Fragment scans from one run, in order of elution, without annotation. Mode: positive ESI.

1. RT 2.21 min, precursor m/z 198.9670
96.935: 38
110.007: 26
120.927: 32
120.954: 47
134.940: 36
135.952: 48
137.960: 38
138.952: 38
140.950: 39
140.973: 17
141.115: 12
142.022: 10
150.978: 40
153.951: 28
156.957: 96
157.966: 41
158.964: 33
174.974: 100
175.972: 32
176.976: 28
192.977: 27
193.898: 17
197.068: 41

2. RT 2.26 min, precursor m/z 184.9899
68.000: 46
97.957: 57
101.956: 44
106.956: 38
111.075: 48
116.970: 83
117.979: 35
118.941: 39
118.967: 38
120.940: 41
120.955: 25
126.965: 100
128.968: 39
129.974: 23
133.041: 32
133.980: 43
134.942: 50
137.906: 29
153.037: 36
156.972: 41
158.968: 26
172.980: 41
174.983: 37
176.964: 13

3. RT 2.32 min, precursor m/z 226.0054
98.962: 24
101.946: 22
104.960: 34
114.946: 32
115.964: 39
116.971: 32
116.989: 35
117.958: 24
126.967: 18
134.940: 33
138.965: 100
139.964: 40
148.945: 21
156.977: 31
161.907: 24
173.929: 34
174.985: 29
176.913: 24
178.947: 40
182.985: 28
185.969: 34
191.933: 33
192.993: 39
193.993: 10

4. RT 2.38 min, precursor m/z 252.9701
98.974: 29
118.947: 25
136.917: 22
138.964: 29
146.969: 31
151.112: 33
155.918: 28
160.033: 25
164.968: 24
167.913: 19
180.909: 22
184.979: 25
185.928: 26
194.950: 21
198.926: 56
200.912: 30
200.945: 35
201.940: 27
209.951: 28
216.946: 59
220.941: 22
234.947: 100
236.950: 26

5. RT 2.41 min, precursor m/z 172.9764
92.904: 38
108.916: 72
116.933: 35
116.975: 26
120.954: 44
134.940: 53
135.982: 41
138.953: 100
139.014: 25
141.072: 31
152.950: 34
153.951: 43
156.961: 97
165.895: 6
170.965: 32

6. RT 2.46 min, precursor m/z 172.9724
90.906: 23
92.904: 9
98.974: 19
106.989: 20
113.943: 5
116.932: 19
116.965: 18
128.048: 22
128.104: 23
134.943: 18
135.136: 9
135.931: 14
136.973: 19
137.943: 20
137.988: 5
138.929: 27
138.950: 34
146.967: 24
154.950: 15
156.963: 100
157.960: 17
158.010: 12

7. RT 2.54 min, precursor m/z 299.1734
115.089: 33
129.937: 24
130.024: 9
136.061: 100
137.059: 27
141.956: 24
150.904: 32
153.912: 31
155.005: 32
158.933: 36
164.917: 29
170.952: 44
172.988: 32
182.982: 46
196.923: 35
202.928: 29
212.918: 23
215.037: 26
220.891: 15
222.948: 32
229.939: 24
233.931: 40
239.128: 22
244.897: 48
250.907: 35
252.907: 43
253.946: 21
254.911: 23
255.003: 27
255.219: 35
269.917: 44
296.910: 28

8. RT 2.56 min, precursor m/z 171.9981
90.902: 35
106.960: 42
116.930: 66
118.967: 34
120.940: 34
122.964: 28
128.977: 26
134.942: 34
138.950: 34
138.981: 38
145.948: 22
152.953: 58
156.964: 100

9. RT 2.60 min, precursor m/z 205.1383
88.949: 42
116.056: 5
120.950: 59
124.976: 66
138.960: 100
156.897: 29
158.968: 45
158.998: 42
161.955: 38
163.963: 47
166.963: 32
174.970: 27
184.912: 37

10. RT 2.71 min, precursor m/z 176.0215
91.985: 25
92.896: 24
98.124: 24
100.956: 22
106.964: 30
116.114: 22
116.985: 5
120.953: 29
120.968: 19
121.067: 9
123.962: 19
137.981: 26
138.949: 61
140.958: 22
142.981: 23
149.940: 22
152.946: 25
156.958: 100
157.964: 27
158.938: 30
158.955: 13
166.958: 15

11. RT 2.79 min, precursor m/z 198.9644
116.934: 40
118.928: 49
120.953: 40
122.949: 28
134.943: 31
138.954: 84
139.949: 38
140.963: 52
142.953: 39
148.943: 41
149.030: 7
152.948: 44
156.962: 100
156.984: 40
157.958: 43
162.909: 36
174.972: 41
174.992: 52
176.884: 50
177.979: 47
193.988: 49

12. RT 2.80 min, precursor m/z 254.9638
95.086: 40
104.954: 31
107.080: 32
114.932: 35
138.965: 35
146.984: 27
154.978: 27
158.923: 25
165.900: 26
180.920: 21
183.909: 31
192.872: 22
198.852: 25
198.920: 100
199.923: 22
200.095: 5
200.923: 27
210.021: 27
216.937: 20
218.937: 18
218.969: 10
219.934: 30
224.906: 28
234.950: 80
235.945: 30
236.887: 17
236.941: 29
252.920: 32
252.955: 32

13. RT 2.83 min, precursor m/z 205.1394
101.946: 14
112.958: 22
116.931: 41
120.951: 34
120.983: 45
122.944: 33
124.963: 25
136.921: 29
138.960: 28
146.955: 21
156.974: 38
157.973: 19
158.970: 31
161.897: 30
172.975: 22
174.980: 100
176.929: 24
192.982: 40
194.065: 21

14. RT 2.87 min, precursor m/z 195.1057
116.929: 38
117.932: 37
118.960: 30
120.072: 37
132.970: 45
138.952: 48
138.997: 21
141.955: 31
143.025: 28
154.990: 37
156.965: 62
174.971: 100

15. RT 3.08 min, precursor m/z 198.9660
106.991: 21
116.931: 27
116.978: 33
120.940: 34
120.951: 38
122.944: 27
134.940: 35
138.949: 78
139.942: 33
156.967: 28
157.961: 28
158.975: 46
168.071: 24
174.976: 100
175.089: 10
175.970: 11
176.978: 31
183.055: 31
192.988: 36
193.976: 26

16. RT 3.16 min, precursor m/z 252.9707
117.930: 28
130.999: 19
133.911: 30
136.975: 22
156.083: 11
156.969: 25
173.935: 22
176.937: 19
177.115: 8
183.909: 15
196.884: 22
198.929: 100
201.915: 14
208.946: 20
216.060: 27
216.937: 29
217.932: 27
227.942: 34
232.967: 22
234.949: 74
235.089: 20
235.947: 22
236.938: 46

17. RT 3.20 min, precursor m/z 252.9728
110.871: 45
123.959: 48
138.964: 21
138.983: 32
158.965: 35
163.922: 35
176.017: 23
183.909: 45
184.008: 43
184.966: 32
198.900: 48
198.927: 51
199.914: 38
200.932: 42
207.020: 45
208.917: 42
212.860: 20
216.936: 100
217.936: 10
218.937: 43
223.927: 41
234.948: 77
236.954: 28
237.899: 41
237.948: 31

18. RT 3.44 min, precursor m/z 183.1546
97.094: 69
97.957: 51
101.954: 40
102.952: 47
108.056: 49
111.934: 13
113.959: 42
115.969: 59
116.929: 40
116.972: 54
126.965: 24
127.039: 39
133.980: 100
134.935: 12
138.963: 36
140.105: 33
142.984: 11
152.950: 47
156.977: 56
162.935: 50
168.079: 38
171.904: 33

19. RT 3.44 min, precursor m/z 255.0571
114.056: 38
124.959: 33
131.985: 32
142.968: 26
147.117: 46
154.092: 6
180.918: 28
185.115: 19
187.081: 19
190.953: 23
194.953: 27
196.912: 22
198.927: 100
199.929: 32
201.912: 38
203.936: 27
204.949: 28
208.987: 30
212.930: 23
213.142: 33
216.931: 39
218.928: 30
221.925: 29
234.876: 26
234.940: 65
234.962: 46
235.114: 14
235.943: 60
238.876: 26
252.968: 48

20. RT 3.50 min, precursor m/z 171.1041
90.906: 39
90.984: 36
111.007: 37
134.942: 100
140.985: 48
152.953: 37

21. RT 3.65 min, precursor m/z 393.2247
95.086: 35
125.984: 65
136.057: 75
149.023: 73
150.026: 80
155.082: 92
168.081: 71
187.021: 100
194.084: 47
206.894: 71
207.098: 53
225.070: 59
236.893: 55
240.895: 90
250.110: 98
252.160: 76
264.897: 53
265.979: 69
267.071: 53
272.896: 75
282.286: 75
283.901: 75
290.892: 86
293.873: 67
304.358: 69
315.267: 43
316.862: 73
319.878: 55
325.160: 71
325.933: 33
343.036: 73
371.202: 78
372.922: 61
373.361: 80
375.155: 88
388.114: 31

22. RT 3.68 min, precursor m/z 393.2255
120.081: 41
129.104: 65
140.140: 52
149.019: 96
149.028: 57
149.034: 100
171.096: 23
179.094: 28
185.907: 38
203.786: 55
210.081: 39
213.107: 41
231.896: 55
232.247: 23
240.923: 45
244.850: 67
251.813: 13
286.880: 34
329.727: 16
330.765: 26
330.928: 52
336.872: 60
340.685: 39
343.696: 44
344.339: 55
349.175: 37
349.361: 13
352.889: 34
354.885: 51
356.890: 54
357.338: 51
380.839: 67
388.663: 54

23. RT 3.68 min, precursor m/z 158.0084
88.954: 37
97.961: 40
114.086: 34
115.966: 30
116.975: 58
117.962: 46
124.975: 30
133.979: 100
135.994: 37
138.958: 32
142.982: 43
143.067: 39
152.955: 34
156.085: 42

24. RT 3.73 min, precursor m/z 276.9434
101.946: 27
134.942: 26
139.959: 30
160.986: 14
162.934: 33
167.106: 32
170.968: 29
180.941: 19
185.109: 39
189.903: 37
191.941: 37
193.920: 51
195.159: 11
198.956: 23
199.029: 36
199.894: 49
202.177: 13
207.049: 29
212.900: 28
213.918: 34
216.124: 29
216.936: 25
220.905: 31
230.932: 29
234.909: 26
234.953: 59
236.945: 26
237.064: 25
238.913: 34
239.954: 36
250.935: 42
252.960: 100
253.993: 29
254.984: 29
273.155: 48

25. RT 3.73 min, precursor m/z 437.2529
132.090: 56
231.895: 78
254.884: 87
278.174: 39
293.020: 20
293.910: 74
294.866: 54
315.082: 87
330.866: 70
332.374: 63
332.860: 67
341.941: 78
343.862: 31
358.248: 46
359.089: 43
362.904: 89
371.389: 91
372.714: 100
372.864: 48
375.844: 69
381.880: 50
383.730: 19
384.858: 80
386.887: 57
398.204: 59
420.842: 61
422.166: 65

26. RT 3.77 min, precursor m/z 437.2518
137.138: 84
141.051: 100
169.980: 86
203.047: 82
215.084: 62
235.975: 42
269.147: 74
282.159: 54
283.273: 38
296.804: 64
308.836: 72
319.297: 84
332.864: 62
335.841: 92
336.147: 52
336.830: 60
338.351: 94
340.868: 40
353.218: 76
368.880: 48
378.872: 20
396.855: 98
396.887: 76
404.816: 78
419.231: 48

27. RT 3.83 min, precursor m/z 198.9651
99.935: 21
102.089: 7
106.991: 19
107.012: 23
112.985: 26
113.007: 26
116.933: 34
118.880: 16
120.951: 19
121.100: 23
123.039: 9
124.999: 15
134.942: 18
138.963: 33
139.012: 27
139.950: 7
140.944: 30
141.092: 17
142.885: 17
145.019: 30
147.081: 33
156.914: 21
156.971: 23
157.973: 28
158.969: 49
161.956: 27
163.948: 36
170.955: 23
174.973: 100
175.986: 28
176.977: 48
183.039: 18
192.983: 30
197.077: 23

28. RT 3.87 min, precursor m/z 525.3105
223.915: 20
234.141: 78
237.973: 89
245.093: 100
255.048: 70
285.170: 54
322.195: 35
353.907: 54
361.193: 59
362.863: 72
383.010: 56
388.792: 78
392.810: 74
398.821: 37
401.472: 70
404.845: 98
404.873: 61
407.007: 41
407.870: 61
410.370: 52
411.157: 72
413.861: 74
432.899: 46
452.869: 50
477.808: 83
479.812: 74
483.393: 48
487.581: 41
491.359: 85
512.814: 91
517.019: 76
523.133: 31

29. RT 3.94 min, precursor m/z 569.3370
124.079: 98
175.099: 64
288.940: 100
304.326: 77
336.940: 84
377.808: 100
386.105: 86
386.942: 86
387.275: 66
403.129: 66
409.951: 68
412.854: 70
419.321: 86
421.860: 68
427.821: 95
428.850: 59
430.815: 75
435.201: 93
443.394: 45
473.835: 77
475.796: 80
477.547: 43
477.660: 61
495.081: 32
548.769: 82
566.961: 18
567.257: 84

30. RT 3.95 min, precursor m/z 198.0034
94.902: 28
104.993: 27
106.993: 39
111.060: 29
116.937: 30
120.949: 71
121.951: 38
122.950: 62
134.944: 30
136.924: 35
137.094: 19
138.967: 37
139.037: 15
139.143: 21
139.947: 26
140.956: 71
141.953: 40
149.955: 38
149.972: 40
156.966: 68
157.953: 28
172.107: 37
174.973: 100
175.962: 41
176.919: 28
176.975: 32
177.987: 28
179.968: 40
180.915: 38
194.970: 30
195.092: 50

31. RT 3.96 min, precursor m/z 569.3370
99.053: 84
225.739: 10
227.164: 75
258.105: 78
272.784: 53
298.239: 75
301.835: 75
318.803: 39
325.106: 43
350.787: 78
350.899: 73
374.784: 51
386.777: 65
388.427: 75
394.393: 80
406.914: 57
423.513: 49
428.850: 63
430.810: 100
444.966: 59
463.781: 71
472.727: 88
473.809: 82
486.847: 86
493.775: 86
498.603: 61
512.494: 78
513.819: 80
515.029: 49
522.914: 86
531.322: 43
540.824: 75
554.795: 51
561.528: 41
567.330: 43

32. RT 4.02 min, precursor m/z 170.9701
97.959: 46
113.000: 33
116.927: 37
117.932: 9
134.940: 100
140.039: 32
152.960: 36
159.031: 23
163.983: 33

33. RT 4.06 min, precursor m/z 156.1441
97.965: 24
98.954: 56
106.967: 46
115.967: 99
116.062: 38
116.931: 33
122.940: 33
133.976: 53
134.938: 100
138.974: 38
140.959: 46
142.061: 36
142.077: 58
153.924: 20

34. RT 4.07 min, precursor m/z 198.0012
98.974: 31
106.993: 42
116.976: 31
120.951: 81
122.950: 33
123.011: 35
132.966: 33
134.942: 29
138.959: 85
139.061: 14
139.966: 32
140.959: 35
148.060: 26
156.972: 100
158.971: 90
162.968: 29
174.974: 72
174.983: 44
175.975: 46
176.980: 25
177.075: 11

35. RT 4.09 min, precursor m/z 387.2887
99.039: 27
149.023: 21
162.899: 21
167.107: 22
178.119: 44
179.115: 27
205.130: 100
206.134: 15
207.083: 4
213.008: 22
230.930: 27
243.923: 22
289.857: 27
300.885: 7
301.172: 20
302.067: 9
304.879: 24
306.877: 21
310.872: 26
341.170: 22
346.888: 7
347.856: 18
370.880: 11

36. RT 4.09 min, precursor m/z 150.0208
53.605: 32
106.062: 29
119.892: 42
131.252: 19
134.940: 100

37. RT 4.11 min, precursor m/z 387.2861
119.082: 16
128.991: 16
158.116: 19
158.903: 19
167.107: 14
178.118: 38
179.126: 17
194.998: 23
205.131: 100
206.128: 19
223.142: 20
230.930: 17
232.930: 17
254.848: 17
256.920: 13
262.924: 16
295.202: 16
303.917: 12
304.361: 9
308.910: 15
333.682: 7
337.913: 14
345.233: 15
347.166: 18
370.873: 12

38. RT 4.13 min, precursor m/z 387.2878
80.894: 7
150.089: 11
154.859: 8
178.120: 37
179.126: 6
183.074: 8
203.135: 13
205.026: 10
205.129: 100
206.132: 16
223.070: 8
223.136: 7
260.891: 7
273.132: 7
274.888: 8
276.915: 6
280.884: 5
282.879: 8
313.224: 8
326.076: 6
328.900: 6
338.872: 7
340.897: 8
343.202: 8
348.889: 11
365.906: 7
372.895: 4
375.093: 5

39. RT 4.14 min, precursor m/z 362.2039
156.135: 100
181.081: 32
183.146: 46
201.112: 67
205.135: 46
224.911: 41
233.082: 12
234.891: 26
242.272: 8
243.056: 17
248.938: 59
261.992: 8
267.917: 46
278.899: 33
296.229: 64
296.863: 40
297.226: 41
307.843: 36
310.051: 44
319.386: 49
320.063: 45
320.886: 41
328.269: 36
343.217: 31
351.291: 68

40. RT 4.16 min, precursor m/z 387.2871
178.118: 27
179.123: 5
205.129: 100
206.132: 21

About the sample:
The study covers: Acropora, Porites
Acquired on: maXis
Method: maXis qTOF positive mode
Transect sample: E
Material: coral or algae tissue disc
Extract: 70% methanol
Setting: Flint island
Project: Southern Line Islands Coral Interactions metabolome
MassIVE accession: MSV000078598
